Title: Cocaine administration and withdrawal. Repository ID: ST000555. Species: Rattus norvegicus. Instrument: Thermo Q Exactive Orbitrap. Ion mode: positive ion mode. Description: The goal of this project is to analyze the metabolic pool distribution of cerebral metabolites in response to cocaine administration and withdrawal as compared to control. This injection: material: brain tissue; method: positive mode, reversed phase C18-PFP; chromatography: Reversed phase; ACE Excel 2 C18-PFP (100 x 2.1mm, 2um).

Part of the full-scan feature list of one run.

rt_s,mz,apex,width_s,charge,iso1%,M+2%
229,607.4,2.6e4,2,-,-,-
229,458.8,7.1e4,2,-,-,-
229,317.3,7.0e4,3,-,-,-
229,857.6,6.6e4,3,-,-,-
229,952.6,3.9e4,4,-,-,-
229,872.7,2.9e4,6,-,-,-
229,355.2,2.5e4,2,-,-,-
229,779.6,8.8e4,3,-,-,-
229,206.2,8.3e4,2,-,-,-
229,333.2,8.0e4,2,-,-,-
229,189.0,4.0e4,3,-,-,-
229,157.2,4.0e4,4,-,-,-
231,334.2,9.0e4,3,-,-,-
231,401.1,9.0e4,3,-,-,-
231,628.4,7.7e4,3,1,50,-
231,619.9,7.2e4,3,-,-,-
231,412.2,5.3e4,3,-,-,-
231,403.1,5.3e4,3,-,-,-
231,920.7,5.0e4,2,1,70,-
231,631.0,3.8e4,3,-,-,-
231,414.2,3.4e4,3,-,-,-
231,411.1,3.3e4,3,-,-,-
231,387.1,3.3e4,3,-,-,-
231,548.5,2.6e4,4,-,-,-
231,406.1,2.4e4,3,-,-,-
231,134.3,2.3e4,5,-,-,-
231,626.0,1.0e5,3,-,-,-
231,620.9,8.5e4,1,1,61,-
231,627.1,8.4e4,2,-,-,-
231,472.3,7.8e4,2,1,24,-
231,325.3,7.2e4,3,1,28,-
231,402.1,7.0e4,3,-,-,-
231,404.1,6.2e4,3,-,-,-
231,482.4,5.8e4,3,-,-,-
231,481.5,5.4e4,3,-,-,-
231,601.1,5.4e4,2,-,-,-
231,410.1,5.2e4,3,-,-,-
231,623.9,5.1e4,2,-,-,-
231,655.9,5.0e4,2,-,-,-
231,849.7,4.5e4,6,-,-,-
231,657.0,4.3e4,3,1,68,-
231,850.8,4.0e4,3,1,38,-
231,405.1,3.9e4,3,-,-,-
231,780.5,3.8e4,4,-,-,-
231,331.1,3.8e4,2,-,-,-
231,635.1,3.6e4,2,-,-,-
231,926.4,3.6e4,2,1,59,-
231,413.2,3.4e4,3,-,-,-
231,923.0,3.4e4,4,1,57,-
231,388.1,3.3e4,3,-,-,-
231,632.0,3.3e4,2,-,-,-
231,998.6,3.2e4,3,-,-,-
231,634.5,3.2e4,4,-,-,-
231,329.0,3.0e4,3,-,-,-
231,498.0,2.9e4,2,-,-,-
231,920.0,2.7e4,2,-,-,-
231,299.3,2.6e4,4,-,-,-
231,712.7,2.4e4,2,1,72,-
231,418.0,2.4e4,4,-,-,-
231,618.4,2.3e4,3,-,-,-
231,419.1,2.3e4,3,-,-,-
232,480.8,8.7e4,2,-,-,-
232,482.0,6.7e4,4,-,-,-
232,491.8,4.4e4,3,-,-,-
232,650.5,4.2e4,3,-,-,-
232,497.2,2.9e4,3,-,-,-
232,496.3,2.8e4,4,-,-,-
232,323.3,2.8e4,3,-,-,-
232,633.6,2.2e4,3,-,-,-
232,386.2,2.3e4,4,-,-,-
232,392.1,2.3e4,5,-,-,-
232,190.1,3.2e4,7,-,-,-
233,173.0,9.2e4,56,-,-,-
233,97.9,6.9e4,114,-,-,-
233,222.1,4.0e4,4,-,-,-
233,335.2,3.8e4,7,-,-,-
233,164.1,6.6e4,10,-,-,-
233,570.5,3.2e4,2,-,-,-
234,504.3,4.7e4,3,1,33,-
234,846.8,3.6e4,3,-,-,-
234,502.8,7.6e4,2,-,-,-
234,494.3,5.5e4,2,1,29,-
234,513.8,3.8e4,2,-,-,-
234,845.9,3.8e4,3,-,-,-
234,170.2,3.5e4,44,-,-,-
234,953.3,2.8e4,4,-,-,-
234,94.5,2.3e4,4,-,-,-
235,972.7,3.6e4,5,-,-,-
235,148.1,3.4e4,12,-,-,-
235,975.7,3.3e4,3,-,-,-
235,838.8,2.5e4,3,-,-,-
235,906.7,2.4e4,5,-,-,-
235,283.4,2.4e4,6,-,-,-
235,985.8,2.2e4,4,-,-,-
235,217.1,6.4e4,6,-,-,-
235,146.3,5.9e4,9,-,-,-
235,159.2,5.6e4,3,-,-,-
235,177.0,5.3e4,28,-,-,-
235,294.1,5.1e4,3,-,-,-
235,191.2,4.3e4,8,-,-,-
235,672.6,4.2e4,5,-,-,-
235,856.3,2.6e4,2,-,-,-
235,964.6,2.5e4,2,-,-,-
235,274.1,2.4e4,3,-,-,-
235,293.0,7.6e4,2,-,-,-
235,104.2,3.6e4,110,-,-,-
235,973.4,3.1e4,4,-,-,-
235,896.8,3.0e4,3,-,-,-
235,236.2,3.0e4,11,-,-,-
235,276.1,2.9e4,3,-,-,-
235,154.2,2.7e4,4,-,-,-
235,821.0,2.7e4,3,1,64,-
235,329.4,2.7e4,7,-,-,-
235,328.2,2.4e4,6,-,-,-
236,306.2,7.0e4,4,-,-,-
236,317.2,4.5e4,3,-,-,-
236,904.8,2.5e4,3,1,75,-
236,694.5,2.4e4,4,-,-,-
236,469.1,2.4e4,4,-,-,-
236,892.9,2.3e4,4,1,58,-
236,900.4,4.8e4,3,1,70,-
236,887.0,4.2e4,2,-,-,-
236,902.9,3.2e4,2,1,73,-
236,841.4,3.0e4,3,1,57,-
236,836.0,3.0e4,3,-,-,-
236,977.1,2.9e4,2,-,-,-
237,516.4,6.7e4,3,-,-,-
237,535.9,6.5e4,2,1,21,-
237,203.1,6.5e4,3,-,-,-
237,524.8,6.3e4,2,-,-,-
237,305.1,4.8e4,3,-,-,-
237,526.5,4.1e4,3,-,-,-
237,225.2,4.0e4,6,-,-,-
237,525.5,3.2e4,2,-,-,-
237,797.6,2.4e4,3,1,42,-
237,844.1,2.4e4,6,-,-,-
237,465.1,2.4e4,2,-,-,-
238,242.0,6.0e4,2,-,-,-
238,548.3,4.6e4,2,-,-,-
239,546.8,7.7e4,2,1,39,-
239,557.8,5.1e4,2,1,54,-
239,498.4,3.1e4,5,1,32,-
239,204.5,9.8e4,3,-,-,-
239,556.0,8.1e4,4,-,-,-
239,298.2,7.2e4,3,-,-,-
239,299.2,4.3e4,3,-,-,-
239,538.3,3.8e4,3,1,53,-
239,538.9,2.5e4,3,-,-,-
239,428.3,2.4e4,4,1,46,-
240,768.3,3.7e4,3,1,53,-
241,119.1,5.8e4,81,-,-,-
241,334.2,3.0e4,3,-,-,-
241,775.5,2.3e4,3,1,49,-
241,391.0,5.9e4,2,-,-,-
241,568.8,5.2e4,2,-,-,-
241,569.5,4.3e4,3,-,-,-
241,570.4,4.3e4,3,-,-,-
241,580.0,4.1e4,2,-,-,-
241,340.3,3.8e4,3,-,-,-
241,903.1,2.8e4,2,-,-,-
241,392.6,2.6e4,1,-,-,-
241,424.4,2.4e4,2,-,-,-
241,269.0,2.4e4,9,-,-,-
241,936.8,2.3e4,3,-,-,-
241,951.9,3.7e4,2,1,60,-
242,958.0,5.0e4,2,1,42,-
242,956.9,4.3e4,3,-,-,-
242,970.4,2.4e4,3,-,-,-
242,870.4,2.3e4,4,-,-,-
242,965.3,2.2e4,3,-,-,-
242,964.8,2.6e4,3,-,-,-
243,255.0,2.5e4,12,-,-,-
243,207.7,2.5e4,3,-,-,-
243,850.1,2.2e4,4,-,-,-
243,405.8,8.6e4,3,-,-,-
243,407.4,4.5e4,3,-,-,-
243,592.4,4.4e4,2,-,-,-
243,966.9,3.5e4,3,-,-,-
243,582.2,3.0e4,3,-,-,-
244,206.9,4.6e4,55,-,-,-
244,590.7,4.0e4,3,-,-,-
244,241.2,2.8e4,4,-,-,-
244,363.1,2.8e4,3,-,-,-
244,591.5,2.6e4,2,-,-,-
244,129.1,8.8e4,3,-,-,-
244,160.3,4.5e4,7,-,-,-
244,389.3,2.4e4,2,-,-,-
244,240.1,2.4e4,8,-,-,-
244,161.1,7.1e4,11,-,-,-
244,300.2,5.3e4,3,-,-,-
245,194.2,7.0e4,4,-,-,-
245,612.9,4.2e4,2,-,-,-
245,614.5,4.1e4,2,-,-,-
245,304.1,3.4e4,3,-,-,-
245,613.9,3.3e4,3,-,-,-
245,301.2,2.9e4,4,-,-,-
245,422.4,2.9e4,1,-,-,-
245,414.5,2.4e4,2,-,-,-
245,420.4,9.8e4,2,-,-,-
245,421.8,3.7e4,3,-,-,-
